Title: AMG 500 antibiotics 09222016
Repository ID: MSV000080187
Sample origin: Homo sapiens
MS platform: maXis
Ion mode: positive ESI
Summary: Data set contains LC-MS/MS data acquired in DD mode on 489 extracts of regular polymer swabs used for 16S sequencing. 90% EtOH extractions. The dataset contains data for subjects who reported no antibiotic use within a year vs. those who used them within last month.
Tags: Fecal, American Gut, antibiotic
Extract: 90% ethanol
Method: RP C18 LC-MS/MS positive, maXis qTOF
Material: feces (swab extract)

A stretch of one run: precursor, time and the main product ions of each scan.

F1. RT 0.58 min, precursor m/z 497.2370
masses = { 497.2380, 495.2332, 437.2590, 203.9156, 403.8236, 495.1375, 249.0440, 231.0265, 356.0647, 332.1440 };
heights = { 100, 16, 4, 4, 3, 3, 3, 3, 3, 3 };

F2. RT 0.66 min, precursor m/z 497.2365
masses = { 497.2350, 495.2544, 124.0380, 494.3461, 326.0082, 450.0661, 233.2329, 437.2368, 91.0520, 390.0388 };
heights = { 100, 12, 5, 5, 5, 4, 4, 4, 3, 3 };

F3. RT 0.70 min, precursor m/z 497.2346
masses = { 497.2384, 495.2346, 437.2286, 284.1341, 333.1455, 89.0569, 233.2348, 393.4663, 203.0449, 138.1374 };
heights = { 100, 11, 8, 6, 6, 5, 5, 5, 5, 5 };

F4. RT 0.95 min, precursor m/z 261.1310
masses = { 261.1317, 236.9551, 254.7938, 177.0177, 238.9460, 214.9329, 214.1474, 124.0116, 215.0902, 140.1047 };
heights = { 100, 18, 12, 10, 8, 8, 7, 6, 6, 5 };

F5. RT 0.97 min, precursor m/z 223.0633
masses = { 141.9556, 201.1246, 145.0159, 207.0315, 223.0637, 160.9874, 157.9690, 159.9647, 107.0813, 160.0778 };
heights = { 100, 89, 84, 75, 75, 70, 68, 67, 61, 61 };

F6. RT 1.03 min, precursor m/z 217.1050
masses = { 217.1034, 173.0780, 177.0210, 97.0965, 172.1342, 176.9789, 131.9675, 166.0634, 190.0457, 211.2038 };
heights = { 100, 15, 12, 10, 10, 8, 7, 7, 6, 5 };

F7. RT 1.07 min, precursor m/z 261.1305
masses = { 221.1491, 190.9908, 224.9431, 206.0487, 231.9814, 142.0833, 259.1572, 220.9743, 259.1219, 178.9220 };
heights = { 100, 90, 85, 79, 69, 67, 67, 64, 54, 46 };

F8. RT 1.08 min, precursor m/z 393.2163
masses = { 393.2138, 149.0222, 230.1334, 347.1956, 329.1734, 357.8551, 365.2037, 84.0420, 156.0242, 378.6681 };
heights = { 100, 61, 18, 17, 17, 15, 15, 14, 13, 13 };

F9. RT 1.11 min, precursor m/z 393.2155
masses = { 149.0233, 347.1857, 167.0328, 329.1752, 365.2027, 391.2705, 371.0168, 84.0759, 193.0418, 225.0520 };
heights = { 100, 87, 41, 41, 39, 39, 38, 37, 34, 33 };

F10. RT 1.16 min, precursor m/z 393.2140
masses = { 393.2126, 149.0231, 347.1851, 277.0936, 140.0769, 107.0847, 121.0340, 183.0414, 271.1570, 184.0130 };
heights = { 100, 79, 62, 21, 19, 17, 16, 15, 15, 14 };

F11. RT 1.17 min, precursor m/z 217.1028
masses = { 217.1046, 174.0582, 102.9695, 192.9464, 200.1952, 169.9462, 149.1720, 116.9833, 189.0431, 84.9574 };
heights = { 100, 23, 20, 20, 18, 17, 16, 15, 14, 13 };

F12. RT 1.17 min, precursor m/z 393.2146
masses = { 393.2119, 347.1856, 327.1693, 269.1271, 140.0678, 275.1205, 361.2149, 212.0085, 348.9947, 373.9317 };
heights = { 100, 59, 42, 33, 29, 28, 24, 22, 22, 22 };

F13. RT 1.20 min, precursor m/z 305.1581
masses = { 305.1560, 209.0486, 280.9935, 280.0358, 303.1375, 133.0846, 182.1183, 236.8769, 291.9083, 81.0360 };
heights = { 100, 16, 12, 11, 11, 10, 10, 10, 10, 10 };

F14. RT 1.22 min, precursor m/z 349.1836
masses = { 349.1848, 226.8971, 132.1024, 147.9685, 116.0710, 289.1934, 288.8962, 188.0543, 227.1979, 201.0437 };
heights = { 100, 13, 12, 12, 12, 12, 11, 11, 10, 9 };

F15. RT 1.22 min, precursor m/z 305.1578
masses = { 305.1562, 303.1425, 188.9697, 263.9048, 226.0626, 237.8817, 164.0793, 303.2788, 185.0704, 215.9003 };
heights = { 100, 26, 19, 16, 13, 12, 11, 11, 11, 11 };

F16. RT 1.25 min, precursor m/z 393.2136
masses = { 393.2095, 347.1885, 391.2224, 329.1732, 212.0528, 291.0502, 156.0316, 335.1961, 348.1918, 376.2293 };
heights = { 100, 52, 14, 11, 11, 11, 11, 11, 10, 10 };

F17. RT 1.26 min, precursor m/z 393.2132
masses = { 393.2099, 347.1920, 149.0198, 167.0335, 365.1914, 329.1695, 174.9894, 134.9910, 280.1008, 315.2162 };
heights = { 100, 28, 20, 17, 15, 13, 12, 11, 11, 11 };

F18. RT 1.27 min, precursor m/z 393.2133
masses = { 149.0233, 365.1952, 347.1906, 121.0263, 329.1760, 327.1541, 167.0333, 348.1844, 138.9844, 321.8640 };
heights = { 100, 68, 47, 39, 37, 31, 28, 27, 25, 23 };

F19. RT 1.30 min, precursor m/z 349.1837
masses = { 349.1843, 306.3735, 220.9759, 324.0427, 198.0759, 93.0747, 195.0112, 194.9778, 264.9528, 328.1613 };
heights = { 100, 23, 19, 18, 16, 15, 14, 14, 13, 13 };

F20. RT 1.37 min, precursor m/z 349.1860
masses = { 349.1851, 105.0460, 145.0812, 172.0988, 347.1675, 345.9955, 111.9618, 124.0761, 228.2025, 165.0680 };
heights = { 100, 11, 11, 11, 11, 10, 9, 9, 7, 7 };

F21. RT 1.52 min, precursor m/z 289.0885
masses = { 289.0890, 83.0851, 171.0770, 262.8983, 136.0436, 287.1476, 266.0231, 215.8988, 184.0941, 243.0151 };
heights = { 100, 18, 16, 14, 14, 12, 11, 11, 11, 10 };

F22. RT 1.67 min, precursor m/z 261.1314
masses = { 261.1292, 237.9094, 137.1268, 238.9535, 229.1381, 259.1090, 166.0979, 180.9780, 248.9312, 254.9500 };
heights = { 100, 13, 10, 10, 10, 10, 8, 8, 8, 8 };

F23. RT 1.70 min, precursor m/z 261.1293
masses = { 261.1313, 190.9392, 213.9374, 162.9255, 193.0899, 99.0919, 81.0688, 117.0738, 130.9644, 187.9612 };
heights = { 100, 16, 15, 14, 14, 14, 13, 11, 10, 10 };

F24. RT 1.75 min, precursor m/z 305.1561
masses = { 305.1591, 303.1399, 281.9149, 215.0451, 248.8827, 173.0621, 198.0970, 299.0426, 282.8808, 202.8717 };
heights = { 100, 21, 20, 12, 11, 10, 10, 9, 9, 9 };

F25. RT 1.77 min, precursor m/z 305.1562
masses = { 305.1590, 303.1406, 119.0056, 174.0819, 281.9189, 263.2764, 303.2436, 256.2961, 226.8921, 263.9140 };
heights = { 100, 14, 8, 8, 8, 7, 7, 7, 7, 7 };

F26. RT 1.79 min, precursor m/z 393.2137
masses = { 393.2123, 347.1888, 167.0312, 329.1787, 155.0571, 128.9976, 114.9726, 389.2666, 254.9360, 280.1153 };
heights = { 100, 34, 20, 20, 13, 13, 12, 11, 11, 10 };

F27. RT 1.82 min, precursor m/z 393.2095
masses = { 393.2100, 329.1792, 347.1833, 149.0222, 325.1443, 391.2859, 371.2048, 189.0129, 366.1973, 389.2438 };
heights = { 100, 27, 24, 18, 12, 10, 9, 8, 8, 8 };

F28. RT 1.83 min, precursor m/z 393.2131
masses = { 393.2139, 347.1802, 199.1155, 149.0197, 365.1967, 307.1291, 183.8200, 294.9434, 389.2541, 370.2043 };
heights = { 100, 26, 17, 16, 16, 16, 13, 13, 13, 11 };

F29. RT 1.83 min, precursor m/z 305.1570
masses = { 305.1577, 303.1337, 179.0573, 95.0512, 187.0329, 253.8792, 185.0925, 263.8996, 283.2738, 132.9738 };
heights = { 100, 20, 15, 13, 12, 12, 12, 11, 11, 11 };

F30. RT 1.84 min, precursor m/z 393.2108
masses = { 393.2086, 280.9378, 246.0770, 149.0209, 151.0025, 225.9061, 171.1333, 365.2188, 228.0347, 347.1875 };
heights = { 100, 13, 11, 11, 10, 9, 9, 9, 8, 8 };

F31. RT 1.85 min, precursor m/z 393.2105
masses = { 393.2092, 149.0243, 347.1820, 348.1914, 325.1510, 227.2136, 329.1643, 329.1882, 365.1973, 330.1622 };
heights = { 100, 64, 45, 16, 14, 14, 13, 12, 11, 10 };

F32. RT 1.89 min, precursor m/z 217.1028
masses = { 217.1022, 194.0496, 148.9896, 211.0264, 148.0859, 136.0726, 130.9894, 102.9669, 126.9698, 165.0948 };
heights = { 100, 20, 14, 13, 12, 11, 10, 8, 8, 8 };

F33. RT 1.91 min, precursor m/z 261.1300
masses = { 261.1273, 125.0973, 92.0527, 226.0655, 164.9853, 173.1587, 237.0062, 214.9314, 176.0240, 179.9883 };
heights = { 100, 15, 12, 12, 12, 11, 11, 10, 10, 9 };

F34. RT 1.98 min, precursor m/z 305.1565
masses = { 305.1591, 303.1287, 129.0685, 267.1335, 155.9724, 85.0992, 197.0841, 300.0661, 199.1748, 140.0065 };
heights = { 100, 12, 10, 10, 8, 8, 7, 7, 6, 6 };

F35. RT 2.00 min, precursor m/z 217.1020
masses = { 144.0799, 113.9631, 131.9755, 135.9449, 208.0935, 175.1029, 199.1407, 170.0584, 188.9804, 147.9830 };
heights = { 100, 42, 37, 34, 32, 29, 27, 21, 17, 11 };

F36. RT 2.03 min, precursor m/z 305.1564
masses = { 305.1573, 303.1369, 153.1243, 120.0811, 153.0049, 170.9781, 244.9700, 95.0508, 163.0284, 196.9478 };
heights = { 100, 26, 10, 9, 9, 9, 9, 8, 8, 7 };

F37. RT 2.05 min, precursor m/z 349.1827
masses = { 349.1852, 227.2002, 245.9765, 333.2657, 213.1745, 245.0690, 346.6544, 151.9785, 199.1440, 302.1310 };
heights = { 100, 10, 7, 7, 7, 7, 6, 6, 6, 6 };

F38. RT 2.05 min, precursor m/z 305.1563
masses = { 305.1580, 86.0966, 303.1586, 235.0645, 262.1548, 263.9043, 303.1177, 204.9458, 235.0390, 237.2188 };
heights = { 100, 12, 11, 10, 9, 9, 9, 9, 9, 8 };

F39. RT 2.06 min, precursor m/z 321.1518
masses = { 321.1518, 319.1379, 303.1375, 111.1219, 298.1270, 288.1408, 232.0098, 282.1648, 288.9553, 307.9752 };
heights = { 100, 43, 23, 7, 7, 7, 6, 6, 6, 6 };

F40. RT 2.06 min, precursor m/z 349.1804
masses = { 349.1847, 347.2036, 275.2723, 345.1877, 103.0919, 330.2138, 175.0089, 182.9250, 80.0559, 256.9403 };
heights = { 100, 17, 8, 8, 7, 7, 7, 6, 6, 6 };

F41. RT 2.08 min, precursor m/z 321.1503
masses = { 321.1524, 319.1339, 303.1446, 133.9832, 249.9467, 297.0278, 319.1801, 133.0807, 177.1004, 217.0357 };
heights = { 100, 80, 22, 12, 12, 10, 9, 9, 9, 9 };

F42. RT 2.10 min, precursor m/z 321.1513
masses = { 321.1541, 319.1482, 133.0418, 215.0898, 222.9510, 266.2013, 303.1367, 133.0165, 229.0729, 234.9513 };
heights = { 100, 21, 14, 13, 12, 12, 12, 11, 11, 11 };

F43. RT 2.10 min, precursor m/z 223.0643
masses = { 223.0621, 201.0952, 200.0366, 200.9719, 128.0609, 97.9648, 192.0088, 133.0127, 159.1061, 149.0137 };
heights = { 100, 80, 75, 73, 68, 58, 58, 50, 50, 48 };

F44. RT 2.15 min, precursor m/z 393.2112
masses = { 393.2099, 347.1843, 155.1009, 274.9579, 330.1871, 149.0226, 335.1624, 169.0265, 231.1706, 351.1386 };
heights = { 100, 5, 2, 2, 2, 2, 2, 2, 2, 2 };

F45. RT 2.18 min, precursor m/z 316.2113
masses = { 316.2144, 216.1246, 102.0900, 176.0955, 87.0444, 81.0697, 123.1125, 260.1429, 258.9039, 270.0970 };
heights = { 100, 41, 41, 35, 28, 25, 24, 19, 17, 16 };

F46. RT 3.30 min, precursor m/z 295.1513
masses = { 295.1527, 153.1274, 235.1305, 293.1314, 155.0111, 145.0461, 216.1339, 175.1089, 233.1130, 117.0729 };
heights = { 100, 32, 20, 9, 7, 7, 7, 6, 6, 5 };

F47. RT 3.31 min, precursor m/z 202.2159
masses = { 202.2160, 174.1853, 184.1691, 184.2048, 156.1702, 185.1710, 180.0685, 90.0523 };
heights = { 100, 13, 7, 3, 2, 2, 1, 1 };

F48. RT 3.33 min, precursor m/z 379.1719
masses = { 379.1728, 319.1509, 320.1465, 135.1181, 297.1648, 109.0987, 298.1657, 237.1479, 97.0663, 83.0054 };
heights = { 100, 79, 19, 14, 13, 11, 10, 8, 7, 7 };

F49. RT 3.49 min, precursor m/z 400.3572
masses = { 400.3578, 398.3426, 79.0522, 398.2219, 105.0679, 159.1185 };
heights = { 100, 16, 1, 1, 1, 1 };

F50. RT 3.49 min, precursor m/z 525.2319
masses = { 525.2321, 145.0999, 523.2424, 465.2076, 345.1648, 147.1192, 119.0867, 159.1247, 161.1345, 121.1009 };
heights = { 100, 9, 8, 7, 7, 6, 6, 6, 6, 6 };

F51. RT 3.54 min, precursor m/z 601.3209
masses = { 601.3194, 599.2664, 145.1013, 599.3318, 171.1146, 128.0730, 89.0578, 131.0838, 117.0563, 539.2601 };
heights = { 100, 16, 4, 3, 3, 2, 2, 2, 2, 2 };

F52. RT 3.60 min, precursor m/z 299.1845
masses = { 299.1805, 257.2468, 95.0829, 121.1004, 256.2185, 269.2688, 239.1708, 109.1016, 297.2007, 195.1453 };
heights = { 100, 19, 15, 14, 11, 10, 9, 9, 9, 8 };

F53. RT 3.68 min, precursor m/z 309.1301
masses = { 309.1329, 307.1846, 249.1424, 249.1022, 107.0483, 237.0864, 149.0933, 164.1135, 201.1656, 285.0480 };
heights = { 100, 45, 34, 27, 26, 20, 19, 17, 17, 17 };

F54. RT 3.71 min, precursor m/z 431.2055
masses = { 133.0638, 429.2807, 134.0677, 297.1301, 387.2347, 129.0551, 286.1933 };
heights = { 100, 65, 11, 10, 5, 5, 4 };

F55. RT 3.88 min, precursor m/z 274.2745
masses = { 274.2745, 88.0756, 106.0842, 257.2752, 272.2607, 183.0452, 89.0790, 217.0546, 231.7715, 102.0934 };
heights = { 100, 11, 5, 3, 2, 2, 2, 2, 2, 2 };

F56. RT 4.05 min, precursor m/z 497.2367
masses = { 495.2562, 497.2365, 435.2358, 437.2155, 119.0867, 159.1160, 377.1911 };
heights = { 100, 95, 15, 11, 6, 4, 4 };

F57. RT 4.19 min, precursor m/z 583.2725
masses = { 583.2734, 581.2928, 523.2529, 521.2722, 145.1004, 201.1629, 461.2561, 463.2281, 401.2292, 403.2125 };
heights = { 100, 63, 10, 5, 4, 4, 4, 3, 3, 3 };

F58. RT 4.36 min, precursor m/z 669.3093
masses = { 669.3104, 667.3270, 487.2710, 427.2457, 607.3080, 609.2930, 129.0672, 489.2503, 429.2235, 227.1783 };
heights = { 100, 91, 13, 10, 10, 9, 9, 9, 7, 6 };

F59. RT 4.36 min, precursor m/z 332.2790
masses = { 87.0428, 332.2796, 95.0836, 88.0447, 227.1969, 81.0680, 109.0974, 136.1245, 246.2481, 164.0918 };
heights = { 100, 86, 20, 17, 13, 10, 9, 8, 7, 7 };

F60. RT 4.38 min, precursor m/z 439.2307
masses = { 439.2304, 437.2500, 379.2089, 299.2576, 199.1696, 319.1861, 377.2280, 177.1638, 380.2152, 135.1185 };
heights = { 100, 55, 22, 11, 8, 7, 6, 5, 4, 2 };

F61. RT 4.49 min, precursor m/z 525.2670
masses = { 523.2869, 525.2690, 463.2716, 465.2507, 345.2055, 343.2227, 203.1806, 405.2295, 105.0677, 79.0520 };
heights = { 100, 75, 13, 10, 10, 8, 8, 5, 5, 4 };

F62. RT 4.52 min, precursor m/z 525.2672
masses = { 523.2874, 525.2684, 465.2443, 463.2660, 411.1586, 405.2237, 345.2023, 119.0852, 121.0990 };
heights = { 100, 95, 19, 13, 7, 7, 6, 4, 4 };

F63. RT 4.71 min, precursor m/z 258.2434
masses = { 258.2437, 230.2486, 240.2302, 231.2453, 212.2412, 85.9939, 232.9351, 135.1152, 241.2328, 111.1128 };
heights = { 100, 19, 10, 5, 3, 2, 2, 2, 1, 1 };

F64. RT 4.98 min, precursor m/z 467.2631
masses = { 467.2632, 465.2856, 407.2404, 405.2607, 353.1555, 327.2914, 183.1783, 205.1945, 446.3395, 95.0840 };
heights = { 100, 65, 21, 10, 7, 6, 5, 5, 4, 4 };

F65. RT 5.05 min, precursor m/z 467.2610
masses = { 467.2620, 465.2822, 407.2396, 405.2620, 347.2173, 408.2447, 205.1918, 327.2881, 149.1325, 109.1017 };
heights = { 100, 29, 14, 5, 4, 3, 2, 2, 2, 2 };

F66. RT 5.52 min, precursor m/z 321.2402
masses = { 321.2401, 89.0584, 151.0958, 133.0859, 152.0988, 99.1152, 85.0996, 105.0677 };
heights = { 100, 12, 4, 2, 1, 1, 1, 1 };

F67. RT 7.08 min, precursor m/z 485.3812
masses = { 485.3809, 311.2927, 312.2987, 89.0579, 313.2983, 166.0894, 177.1140, 133.0837, 109.0999, 95.0834 };
heights = { 100, 13, 3, 2, 2, 1, 1, 1, 1, 1 };

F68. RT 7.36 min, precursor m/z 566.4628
masses = { 311.2945, 312.2985, 549.4368 };
heights = { 100, 17, 5 };

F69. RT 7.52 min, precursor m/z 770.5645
masses = { 311.2946, 770.5657, 312.2984, 133.0877, 117.0885 };
heights = { 100, 34, 22, 4, 4 };

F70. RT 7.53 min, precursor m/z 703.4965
masses = { 703.4982, 701.4443, 311.2927, 312.3007, 701.5182, 629.4207, 184.0724, 630.4336 };
heights = { 100, 34, 4, 4, 3, 3, 2, 1 };

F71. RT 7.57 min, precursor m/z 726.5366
masses = { 311.2931, 312.2977, 726.5345, 89.0582 };
heights = { 100, 21, 18, 6 };

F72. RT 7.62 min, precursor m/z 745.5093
masses = { 745.5070, 311.2942, 742.5201, 312.2971, 741.5118, 743.5148, 743.5695, 725.5450, 87.0425, 313.3010 };
heights = { 100, 19, 8, 7, 5, 3, 2, 2, 2, 2 };

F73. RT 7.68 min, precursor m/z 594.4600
masses = { 311.2944, 312.2967, 594.4587, 89.0586 };
heights = { 100, 23, 14, 8 };

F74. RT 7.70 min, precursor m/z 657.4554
masses = { 657.4554, 311.2951, 654.4633, 312.2983, 655.4645, 373.1819, 653.4667, 313.2995, 637.4885, 638.4816 };
heights = { 100, 14, 11, 5, 3, 2, 2, 1, 1, 1 };

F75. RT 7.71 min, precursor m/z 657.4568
masses = { 657.4559, 654.4622, 311.2957, 312.2991, 655.4667, 653.4613, 133.0844, 375.1981, 637.4865, 159.1151 };
heights = { 100, 20, 19, 9, 6, 3, 2, 2, 1, 1 };

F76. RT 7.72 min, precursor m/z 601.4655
masses = { 601.4666, 599.4156, 83.0852 };
heights = { 100, 26, 1 };

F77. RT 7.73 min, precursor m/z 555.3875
masses = { 555.3874, 535.4561, 133.0865, 89.0587, 283.1760, 177.1128, 536.4592 };
heights = { 100, 2, 1, 1, 1, 1, 1 };

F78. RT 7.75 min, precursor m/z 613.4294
masses = { 613.4297, 311.2935, 610.4360, 611.4366, 312.2972, 89.0582, 117.0895, 329.1632, 371.3633, 135.1196 };
heights = { 100, 14, 12, 6, 3, 2, 2, 1, 1, 1 };

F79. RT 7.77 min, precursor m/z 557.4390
masses = { 557.4395, 555.3865, 317.3169 };
heights = { 100, 46, 2 };

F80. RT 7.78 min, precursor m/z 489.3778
masses = { 311.2941, 89.0582, 312.2978, 133.0853 };
heights = { 100, 16, 14, 7 };

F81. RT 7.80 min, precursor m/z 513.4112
masses = { 513.4116, 511.3600, 511.2904 };
heights = { 100, 59, 3 };

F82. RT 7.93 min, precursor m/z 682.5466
masses = { 339.3259, 340.3293, 665.5217, 682.5472, 311.2956 };
heights = { 100, 21, 9, 9, 6 };

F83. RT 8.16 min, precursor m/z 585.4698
masses = { 585.4705, 264.2686, 265.2711, 564.5371, 117.0915, 282.2777, 565.5356, 283.2553, 157.1027, 583.4113 };
heights = { 100, 21, 8, 6, 5, 5, 5, 2, 2, 2 };

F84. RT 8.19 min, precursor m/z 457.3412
masses = { 457.3426, 289.1543, 199.1073, 311.2938, 232.1931, 85.0636, 332.2128, 396.3711, 455.2831, 412.3709 };
heights = { 100, 6, 5, 4, 4, 4, 4, 4, 4, 3 };

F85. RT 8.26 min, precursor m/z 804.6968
masses = { 311.2948, 283.2631, 801.5706, 804.6924, 802.5746, 312.2968, 284.2663, 313.2983 };
heights = { 100, 96, 54, 44, 34, 18, 16, 4 };

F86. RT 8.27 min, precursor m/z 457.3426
masses = { 457.3407, 289.1505, 76.0378, 297.2571, 283.2502, 174.0375, 163.1126, 184.1330, 271.3243, 256.2679 };
heights = { 100, 7, 7, 6, 4, 4, 4, 4, 4, 4 };

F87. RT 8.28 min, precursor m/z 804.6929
masses = { 283.2628, 311.2948, 804.6908, 801.5707, 312.2968, 802.5721, 284.2666 };
heights = { 100, 89, 42, 40, 17, 16, 15 };

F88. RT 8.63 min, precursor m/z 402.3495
masses = { 402.3480, 137.0602, 138.0669, 177.0916, 136.0493, 151.0725, 149.0585, 150.0648, 400.3640, 149.1021 };
heights = { 100, 45, 27, 23, 8, 5, 5, 5, 5, 4 };

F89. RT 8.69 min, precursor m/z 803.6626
masses = { 283.2637, 311.2943, 284.2664, 255.2320 };
heights = { 100, 18, 15, 6 };

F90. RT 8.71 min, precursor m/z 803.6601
masses = { 283.2625, 284.2657, 311.2942, 255.2316 };
heights = { 100, 18, 11, 6 };

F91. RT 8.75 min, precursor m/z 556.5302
masses = { 538.5197, 556.5320, 284.2940, 539.5235, 124.0851, 520.5116, 83.0843, 266.2841, 97.0998, 270.2789 };
heights = { 100, 93, 40, 34, 24, 20, 15, 13, 12, 11 };

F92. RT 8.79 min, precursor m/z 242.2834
masses = { 242.2848, 150.1725, 153.0924, 94.0648, 79.0537, 149.1289 };
heights = { 100, 17, 17, 16, 15, 11 };

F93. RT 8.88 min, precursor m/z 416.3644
masses = { 416.3637, 151.0744, 191.1057, 150.0667, 152.0795, 177.0896, 205.1194, 123.0794 };
heights = { 100, 67, 13, 10, 7, 7, 5, 4 };

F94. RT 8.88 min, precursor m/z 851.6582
masses = { 851.6597, 848.7162, 849.7261, 283.2624, 284.2678, 416.3668, 309.2782, 311.2928, 151.0741, 847.7058 };
heights = { 100, 35, 19, 14, 5, 5, 4, 4, 3, 3 };

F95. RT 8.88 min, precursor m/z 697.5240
masses = { 697.5234, 311.2943, 284.2638, 283.2628, 240.1647, 694.5298, 327.2885, 417.3196, 694.5725, 174.1105 };
heights = { 100, 7, 4, 4, 3, 2, 2, 2, 2, 2 };

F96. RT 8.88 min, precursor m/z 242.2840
masses = { 220.8717 };
heights = { 100 };

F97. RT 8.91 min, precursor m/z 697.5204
masses = { 697.5246, 679.5739, 109.0989, 107.0834, 414.2964, 283.2654, 246.2231, 680.5696, 221.1434, 313.3012 };
heights = { 100, 4, 4, 4, 3, 3, 3, 3, 2, 2 };

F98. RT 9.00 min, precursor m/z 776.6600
masses = { 283.2629, 284.2675, 776.6638, 311.2936, 255.2317, 773.5966, 774.5950 };
heights = { 100, 24, 22, 13, 7, 5, 5 };

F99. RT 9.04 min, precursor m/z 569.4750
masses = { 569.4743, 552.5363, 553.5384, 284.2921, 311.3138, 282.2772, 283.2840, 566.5707, 310.3083, 280.2988 };
heights = { 100, 16, 6, 5, 4, 4, 3, 3, 3, 3 };

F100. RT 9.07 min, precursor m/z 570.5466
masses = { 552.5362, 570.5471, 284.2961, 553.5367, 534.5266, 266.2830, 286.2744, 285.2969, 254.2820, 81.0702 };
heights = { 100, 67, 52, 34, 24, 17, 10, 9, 9, 7 };

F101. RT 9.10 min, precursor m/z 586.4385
masses = { 586.4392, 474.3160, 418.2527, 362.1906, 530.3788, 306.1259, 250.0624, 531.3762, 419.2517, 174.0328 };
heights = { 100, 73, 66, 60, 35, 26, 23, 19, 16, 12 };

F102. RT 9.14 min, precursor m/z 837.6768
masses = { 837.6802, 227.1999, 283.2630, 255.2343, 833.6523, 834.6473, 311.2937, 199.1691, 256.2326, 312.2972 };
heights = { 100, 17, 15, 13, 10, 7, 7, 5, 3, 3 };

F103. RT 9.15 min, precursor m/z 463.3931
masses = { 98.9836, 116.9955, 461.3833, 463.3935 };
heights = { 100, 16, 11, 8 };

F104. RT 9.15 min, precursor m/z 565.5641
masses = { 565.5683, 282.2788, 327.3362, 310.3116, 299.3064, 546.5239, 281.2986, 311.3174, 309.3267, 326.2725 };
heights = { 100, 74, 68, 61, 42, 28, 25, 22, 17, 12 };

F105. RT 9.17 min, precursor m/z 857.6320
masses = { 857.6352, 309.2785, 311.2948, 312.2997, 853.6943, 199.1667, 255.2354, 173.1550, 135.1196, 282.0939 };
heights = { 100, 8, 5, 5, 4, 4, 3, 3, 3, 3 };

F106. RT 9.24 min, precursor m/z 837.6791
masses = { 837.6797, 311.2930, 834.6570, 833.6481, 312.2988, 834.7298, 835.6467, 833.7170, 690.5036, 199.1704 };
heights = { 100, 3, 2, 2, 2, 1, 1, 1, 1, 1 };

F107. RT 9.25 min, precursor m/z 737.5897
masses = { 737.5908, 283.2667, 735.4712, 284.2659, 311.2879, 734.5588, 481.3508, 734.5300, 482.3503, 272.7036 };
heights = { 100, 3, 3, 1, 1, 1, 1, 1, 1, 1 };

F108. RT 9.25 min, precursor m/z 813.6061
masses = { 311.2933, 813.6068, 312.2982, 309.2788 };
heights = { 100, 54, 16, 9 };

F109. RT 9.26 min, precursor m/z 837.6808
masses = { 837.6802, 311.2955, 833.6445, 312.2984, 835.5862, 834.6516, 833.7285, 835.6503, 690.5028, 834.7214 };
heights = { 100, 2, 2, 1, 1, 1, 1, 1, 1, 1 };

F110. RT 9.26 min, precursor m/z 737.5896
masses = { 737.5898, 283.2643, 734.5569, 735.4639, 115.1119, 117.0910, 733.5552, 256.2356, 735.5696, 310.2871 };
heights = { 100, 2, 1, 1, 1, 1, 1, 1, 1, 1 };

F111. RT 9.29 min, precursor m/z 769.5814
masses = { 769.5800, 199.1698, 311.2917, 766.6130, 283.2652, 765.6156, 228.2041, 227.2052, 290.1441, 215.1696 };
heights = { 100, 3, 2, 2, 2, 1, 1, 1, 1, 1 };

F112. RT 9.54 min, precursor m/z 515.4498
masses = { 143.0257, 161.0387, 89.0113, 329.2336, 115.0281 };
heights = { 100, 22, 17, 11, 5 };

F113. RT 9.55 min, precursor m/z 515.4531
masses = { 143.0264, 89.0106, 144.0294, 161.0389, 329.2431, 145.0230, 179.0525, 330.2394 };
heights = { 100, 19, 13, 11, 10, 8, 4, 4 };

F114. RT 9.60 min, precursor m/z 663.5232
masses = { 663.5223, 607.4531, 439.2496, 495.3183, 608.4576, 327.1102, 551.3875, 383.1769, 496.3222, 440.2550 };
heights = { 100, 95, 62, 56, 38, 37, 37, 36, 19, 16 };

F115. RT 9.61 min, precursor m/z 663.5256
masses = { 663.5256, 607.4595, 495.3195, 439.2514, 608.4580, 551.3895, 327.1130, 383.1823, 496.3217, 251.0725 };
heights = { 100, 92, 51, 46, 37, 29, 27, 24, 17, 17 };

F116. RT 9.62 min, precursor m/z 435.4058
masses = { 98.9940, 99.1251, 284.2941, 267.1972, 117.0061 };
heights = { 100, 6, 5, 5, 4 };

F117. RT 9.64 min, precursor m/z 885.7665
masses = { 885.7696, 311.3270, 881.8154, 284.2664, 284.3024, 283.3007, 500.8727, 547.3342, 255.2571, 292.3253 };
heights = { 100, 8, 7, 5, 4, 4, 4, 3, 3, 3 };

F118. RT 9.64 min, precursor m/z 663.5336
masses = { 663.5275, 495.3228, 439.2561, 607.4648, 327.1144, 551.3967, 383.1862, 251.0787, 608.4660, 440.2641 };
heights = { 100, 80, 77, 75, 66, 36, 31, 25, 23, 20 };
